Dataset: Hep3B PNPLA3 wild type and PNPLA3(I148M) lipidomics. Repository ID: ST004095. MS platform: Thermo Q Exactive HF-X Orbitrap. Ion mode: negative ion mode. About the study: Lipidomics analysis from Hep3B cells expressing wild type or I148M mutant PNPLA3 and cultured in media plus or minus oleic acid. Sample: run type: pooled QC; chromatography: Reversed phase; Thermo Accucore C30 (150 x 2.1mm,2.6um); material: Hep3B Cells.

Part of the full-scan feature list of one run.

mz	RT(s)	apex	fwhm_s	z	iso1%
1012.6488	1036	4.6e4	18	-	-
870.7039	1036	4.6e4	5	-	-
1028.8659	1037	2.6e5	14	1	52
996.6698	1037	2.5e5	17	-	-
1001.8408	1037	1.3e5	5	1	70
1131.6410	1037	1.1e5	16	-	-
820.6451	1037	1.0e5	20	1	56
890.6701	1037	9.7e4	26	1	53
1675.3849	1037	7.7e4	13	-	-
859.7692	1037	7.3e4	15	-	-
1057.6357	1037	7.2e4	19	1	69
1125.8508	1037	6.4e4	8	1	104
982.6717	1037	5.2e4	18	-	-
911.7062	1037	4.2e4	17	-	-
991.9018	1038	2.0e5	7	1	65
973.6713	1038	6.7e4	11	1	58
778.6378	1038	6.6e4	15	-	-
1126.6275	1038	5.1e4	19	-	-
1261.5969	1038	4.8e4	14	-	-
712.6463	1039	2.1e5	4	1	41
1063.6539	1039	1.8e5	18	-	-
1059.8892	1039	1.7e5	6	1	77
989.6497	1039	1.3e5	15	1	67
685.5058	1039	7.5e4	52	-	-
795.6352	1039	6.0e4	55	-	-
1041.6589	1039	5.1e4	14	-	-
239.0922	1039	4.5e4	18	-	-
229.1441	1039	4.3e4	21	-	-
859.2389	1039	4.0e4	10	-	-
780.6345	1040	2.2e5	5	1	54
896.6757	1040	1.6e5	23	1	58
510.4972	1040	1.1e5	57	-	-
1276.8127	1040	7.5e4	4	1	87
943.6530	1040	7.2e4	16	1	78
1132.6433	1040	6.5e4	21	-	-
1674.3803	1040	6.5e4	9	-	-
236.1050	1040	5.9e4	11	-	-
1193.6096	1040	5.6e4	13	1	71
1065.6600	1040	5.2e4	14	-	-
541.4829	1040	4.7e4	15	-	-
